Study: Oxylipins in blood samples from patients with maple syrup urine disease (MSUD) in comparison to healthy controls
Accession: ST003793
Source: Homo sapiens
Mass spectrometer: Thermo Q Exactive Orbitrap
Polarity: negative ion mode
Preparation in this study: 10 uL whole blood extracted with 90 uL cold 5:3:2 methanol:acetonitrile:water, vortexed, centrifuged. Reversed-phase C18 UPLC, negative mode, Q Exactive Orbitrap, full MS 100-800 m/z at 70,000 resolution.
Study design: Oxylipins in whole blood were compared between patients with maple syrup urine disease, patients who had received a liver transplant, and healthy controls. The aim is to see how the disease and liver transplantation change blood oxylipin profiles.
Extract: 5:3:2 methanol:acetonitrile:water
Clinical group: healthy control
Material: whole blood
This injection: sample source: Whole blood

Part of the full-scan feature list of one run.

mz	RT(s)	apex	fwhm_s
114.935	28	6.5e4	4
171.040	28	6.1e4	3
151.061	28	2.3e5	17
237.099	28	2.1e5	27
204.077	28	1.3e5	18
133.059	28	9.1e4	15
277.131	28	7.7e4	19
115.050	28	7.5e4	27
290.126	28	7.4e4	11
211.072	28	6.6e4	10
286.131	28	6.4e4	11
124.058	28	5.9e4	9
140.058	28	5.5e4	6
119.034	29	5.1e5	12
233.104	29	2.6e5	23
199.072	29	1.4e5	26
139.061	29	1.0e5	14
248.115	29	9.0e4	18
242.105	29	9.0e4	14
257.115	29	8.5e4	15
252.099	29	8.1e4	12
152.071	29	7.9e4	3
243.125	29	6.9e4	6
231.099	29	6.8e4	12
164.057	29	6.8e4	10
234.088	29	6.7e4	14
122.060	29	6.5e4	3
259.095	29	6.1e4	7
220.073	29	5.4e4	4
202.108	29	5.3e4	2
156.915	29	5.3e4	4
165.077	29	2.2e5	29
219.088	29	2.0e5	17
247.120	29	1.8e5	30
251.115	29	1.5e5	27
276.110	29	7.4e4	10
267.110	29	6.8e4	5
154.897	29	5.9e4	7
163.069	29	5.9e4	4
195.088	29	1.5e5	25
256.120	29	7.7e4	27
275.115	29	7.5e4	10
279.110	29	7.0e4	7
210.124	29	6.9e4	5
149.082	29	6.5e4	9
144.922	29	6.1e4	4
223.108	29	6.0e4	4
184.108	29	5.8e4	3
170.081	30	7.2e4	3
232.922	31	3.6e5	2
294.954	31	1.5e5	2
142.982	31	1.5e5	4
154.905	31	1.2e5	1
246.886	31	5.6e4	2
136.939	31	5.0e5	5
332.927	31	3.8e5	4
210.940	31	2.8e5	5
220.971	31	1.7e5	5
208.960	31	1.3e5	3
201.984	31	1.2e5	4
408.934	31	8.7e4	2
217.020	32	2.7e5	5
155.978	32	2.3e5	5
421.887	32	1.5e5	3
139.983	32	1.3e5	4
243.980	32	1.1e5	2
222.968	32	9.9e4	2
230.909	32	9.2e4	4
129.003	32	9.0e4	3
188.988	32	8.9e4	2
297.878	32	8.9e4	4
128.070	32	8.8e4	8
307.907	32	4.5e5	4
320.936	32	3.5e5	4
322.942	32	3.2e5	4
270.980	32	2.6e5	4
171.014	32	2.4e5	4
376.910	32	1.8e5	3
278.925	32	1.7e5	4
316.985	32	1.7e5	4
400.902	32	1.6e5	3
346.979	32	1.3e5	3
331.001	32	9.9e4	3
229.020	32	9.0e4	2
408.874	32	3.3e5	3
206.955	32	2.7e5	5
392.897	32	1.8e5	3
378.907	32	1.7e5	3
256.964	32	1.4e5	3
275.906	32	1.1e5	4
401.950	33	1.4e5	3
377.912	33	1.3e5	3
300.973	33	9.1e4	2
417.928	33	2.6e5	3
359.946	33	2.4e5	3
232.998	33	2.3e5	5
234.935	33	2.3e5	4
284.995	33	1.8e5	4
216.969	33	1.4e5	4
504.915	33	1.4e5	3
